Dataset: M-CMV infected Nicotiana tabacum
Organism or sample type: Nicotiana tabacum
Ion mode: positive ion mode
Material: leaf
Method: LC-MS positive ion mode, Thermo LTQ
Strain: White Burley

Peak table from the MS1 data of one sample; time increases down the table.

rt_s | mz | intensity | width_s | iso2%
353 | 361.4 | 1.0e4 | 8 | -
353 | 960.1 | 9.4e3 | 5 | -
354 | 367.5 | 2.2e4 | 3 | -
354 | 879.9 | 2.0e4 | 5 | -
354 | 835.0 | 2.0e4 | 2 | -
354 | 949.7 | 9.9e3 | 5 | -
354 | 644.1 | 9.9e3 | 2 | -
354 | 714.0 | 9.6e3 | 9 | -
354 | 363.3 | 9.1e3 | 8 | -
354 | 642.1 | 2.2e4 | 3 | -
354 | 362.5 | 1.4e4 | 5 | -
354 | 300.4 | 1.2e4 | 4 | -
354 | 995.9 | 1.0e4 | 6 | -
354 | 747.4 | 1.0e4 | 4 | -
354 | 471.4 | 1.9e4 | 2 | -
354 | 878.8 | 1.8e4 | 6 | -
354 | 539.7 | 1.2e4 | 4 | -
354 | 838.3 | 1.2e4 | 3 | -
354 | 690.8 | 1.2e4 | 4 | -
354 | 608.5 | 1.1e4 | 7 | -
354 | 918.9 | 1.1e4 | 3 | -
354 | 927.2 | 9.9e3 | 3 | -
354 | 357.3 | 9.2e3 | 8 | -
355 | 159.0 | 3.9e4 | 12 | -
355 | 876.6 | 2.7e4 | 6 | -
355 | 839.9 | 2.3e4 | 5 | -
355 | 95.4 | 1.9e4 | 5 | -
355 | 929.9 | 1.5e4 | 2 | -
355 | 646.5 | 1.5e4 | 8 | -
355 | 636.7 | 1.4e4 | 7 | -
355 | 189.2 | 1.3e4 | 5 | -
355 | 544.5 | 1.3e4 | 3 | -
355 | 925.8 | 1.2e4 | 5 | -
355 | 844.5 | 9.5e3 | 4 | -
355 | 803.9 | 4.7e4 | 7 | -
355 | 598.8 | 3.2e4 | 5 | -
355 | 849.9 | 2.7e4 | 3 | -
355 | 851.6 | 1.7e4 | 4 | -
355 | 641.6 | 1.5e4 | 9 | -
355 | 845.6 | 1.3e4 | 2 | -
356 | 567.8 | 4.8e4 | 4 | -
356 | 550.9 | 4.4e4 | 3 | -
356 | 674.6 | 3.2e4 | 2 | -
356 | 432.3 | 2.7e4 | 3 | -
356 | 705.9 | 2.5e4 | 7 | -
356 | 638.5 | 2.4e4 | 4 | -
356 | 437.5 | 2.2e4 | 3 | -
356 | 883.2 | 1.8e4 | 8 | -
356 | 679.8 | 1.7e4 | 3 | -
356 | 631.6 | 1.6e4 | 2 | -
356 | 711.9 | 1.5e4 | 2 | -
356 | 761.2 | 1.3e4 | 3 | -
356 | 566.9 | 1.2e4 | 3 | -
356 | 835.5 | 1.2e4 | 6 | -
356 | 549.7 | 1.2e4 | 4 | -
356 | 640.4 | 1.1e4 | 7 | -
356 | 581.6 | 1.1e4 | 2 | -
356 | 947.7 | 1.0e4 | 10 | -
356 | 881.9 | 2.2e4 | 9 | -
356 | 621.5 | 1.9e4 | 2 | -
356 | 567.3 | 1.7e4 | 4 | -
356 | 643.7 | 1.2e4 | 2 | -
356 | 869.1 | 1.1e4 | 10 | -
356 | 967.2 | 1.1e4 | 6 | -
356 | 875.7 | 1.0e4 | 4 | -
356 | 866.7 | 9.9e3 | 2 | -
356 | 644.7 | 9.8e3 | 12 | -
357 | 880.6 | 1.8e4 | 5 | -
357 | 930.9 | 1.6e4 | 2 | -
357 | 186.2 | 1.5e4 | 19 | -
357 | 704.9 | 1.4e4 | 3 | -
357 | 851.8 | 1.3e4 | 4 | -
357 | 747.8 | 1.2e4 | 6 | -
357 | 972.6 | 1.2e4 | 3 | -
357 | 795.3 | 1.0e4 | 4 | -
357 | 374.3 | 9.6e3 | 3 | -
357 | 746.6 | 9.0e3 | 3 | -
357 | 783.9 | 2.8e4 | 4 | -
357 | 455.5 | 2.4e4 | 2 | 23
357 | 975.8 | 2.3e4 | 4 | -
357 | 122.9 | 1.8e4 | 6 | -
357 | 917.7 | 1.6e4 | 6 | -
357 | 755.8 | 1.4e4 | 3 | -
357 | 896.0 | 1.3e4 | 6 | -
357 | 948.8 | 9.6e3 | 3 | -
357 | 993.8 | 9.5e3 | 4 | -
357 | 192.3 | 9.0e3 | 19 | -
358 | 903.9 | 4.5e4 | 3 | -
358 | 685.7 | 4.5e4 | 3 | -
358 | 682.7 | 3.8e4 | 4 | -
358 | 802.9 | 2.8e4 | 3 | -
358 | 818.5 | 2.2e4 | 3 | -
358 | 967.9 | 2.1e4 | 3 | -
358 | 825.8 | 1.9e4 | 3 | -
358 | 891.8 | 1.7e4 | 5 | -
358 | 819.8 | 1.6e4 | 4 | -
358 | 853.8 | 1.4e4 | 6 | -
358 | 190.2 | 1.3e4 | 11 | -
358 | 579.6 | 1.3e4 | 3 | -
358 | 959.7 | 1.3e4 | 3 | -
358 | 673.8 | 1.3e4 | 5 | -
358 | 837.8 | 1.2e4 | 5 | -
358 | 921.6 | 1.1e4 | 2 | -
358 | 860.4 | 1.0e4 | 3 | -
358 | 844.7 | 9.3e3 | 3 | -
358 | 980.9 | 9.0e3 | 4 | -
358 | 306.4 | 3.9e4 | 2 | -
358 | 90.9 | 3.7e4 | 12 | -
358 | 376.2 | 3.5e4 | 2 | -
358 | 381.5 | 3.4e4 | 2 | -
358 | 869.8 | 3.0e4 | 10 | -
358 | 744.6 | 2.4e4 | 4 | -
358 | 947.1 | 2.3e4 | 2 | -
358 | 766.8 | 2.1e4 | 2 | -
358 | 369.4 | 1.9e4 | 3 | -
358 | 822.8 | 1.6e4 | 2 | -
358 | 359.3 | 1.6e4 | 2 | -
358 | 623.7 | 1.5e4 | 3 | -
358 | 946.1 | 1.5e4 | 4 | -
358 | 764.7 | 1.4e4 | 3 | -
358 | 684.7 | 1.4e4 | 9 | -
358 | 836.4 | 1.4e4 | 3 | -
358 | 341.4 | 1.2e4 | 4 | -
358 | 840.8 | 1.2e4 | 7 | -
358 | 375.5 | 1.1e4 | 3 | -
358 | 630.7 | 1.1e4 | 4 | -
358 | 726.7 | 1.1e4 | 4 | -
358 | 817.0 | 3.4e4 | 2 | -
358 | 660.4 | 2.2e4 | 3 | -
358 | 200.4 | 2.1e4 | 3 | -
358 | 743.5 | 1.7e4 | 5 | -
358 | 892.7 | 1.6e4 | 8 | -
358 | 667.7 | 1.6e4 | 5 | -
358 | 505.3 | 1.3e4 | 2 | -
358 | 868.3 | 1.1e4 | 2 | -
358 | 669.7 | 1.0e4 | 2 | -
358 | 116.0 | 9.0e3 | 11 | -
358 | 671.7 | 9.0e3 | 9 | -
359 | 865.2 | 5.0e4 | 5 | -
359 | 817.5 | 2.6e4 | 4 | -
359 | 842.6 | 1.0e4 | 3 | -
359 | 934.6 | 4.8e4 | 3 | -
359 | 688.5 | 4.6e4 | 2 | -
360 | 335.4 | 1.9e4 | 2 | -
360 | 668.0 | 1.9e4 | 5 | -
360 | 595.8 | 1.4e4 | 3 | -
360 | 344.3 | 9.0e3 | 3 | -
360 | 413.5 | 4.9e4 | 2 | -
360 | 957.4 | 4.1e4 | 5 | -
360 | 310.5 | 1.9e4 | 2 | -
360 | 407.6 | 1.3e4 | 1 | -
360 | 838.4 | 1.0e4 | 5 | -
360 | 596.8 | 9.3e3 | 6 | -
361 | 549.5 | 1.1e4 | 3 | -
361 | 759.6 | 9.0e3 | 4 | -
361 | 393.6 | 3.0e4 | 3 | -
361 | 371.2 | 2.7e4 | 3 | -
361 | 693.8 | 1.7e4 | 2 | -
361 | 859.7 | 1.5e4 | 3 | -
361 | 511.3 | 1.5e4 | 2 | -
361 | 642.5 | 1.4e4 | 3 | -
361 | 690.5 | 1.2e4 | 5 | -
361 | 645.9 | 9.8e3 | 3 | -
361 | 731.6 | 9.3e3 | 2 | -
362 | 388.1 | 5.3e4 | 3 | -
362 | 696.7 | 5.0e4 | 3 | -
362 | 591.6 | 4.9e4 | 2 | -
362 | 517.2 | 1.6e4 | 2 | -
362 | 932.6 | 1.6e4 | 4 | -
362 | 765.5 | 1.2e4 | 3 | -
362 | 920.5 | 1.2e4 | 9 | -
362 | 846.9 | 1.1e4 | 2 | -
362 | 537.9 | 9.8e3 | 4 | -
362 | 449.3 | 4.2e4 | 2 | -
362 | 840.4 | 2.2e4 | 2 | -
362 | 673.7 | 1.9e4 | 2 | -
362 | 943.0 | 1.6e4 | 4 | -
362 | 324.4 | 1.0e4 | 5 | -
362 | 563.6 | 1.0e4 | 4 | -
362 | 509.5 | 9.5e3 | 7 | -
363 | 769.9 | 4.7e4 | 4 | -
363 | 658.4 | 3.5e4 | 2 | -
363 | 659.2 | 2.8e4 | 2 | -
363 | 397.4 | 2.1e4 | 2 | -
363 | 411.4 | 1.8e4 | 4 | -
363 | 271.4 | 1.4e4 | 3 | -
363 | 566.6 | 1.3e4 | 4 | -
363 | 704.5 | 1.2e4 | 3 | -
363 | 455.0 | 1.2e4 | 2 | -
363 | 657.1 | 1.1e4 | 3 | -
363 | 578.0 | 1.1e4 | 3 | -
363 | 348.4 | 1.0e4 | 7 | -
363 | 581.5 | 9.8e3 | 3 | -
363 | 568.1 | 9.2e3 | 7 | -
363 | 609.8 | 2.5e4 | 3 | -
363 | 443.3 | 1.5e4 | 4 | -
363 | 787.8 | 2.8e4 | 7 | -
363 | 919.9 | 1.9e4 | 3 | -
363 | 686.4 | 1.5e4 | 6 | -
363 | 977.7 | 1.2e4 | 2 | -
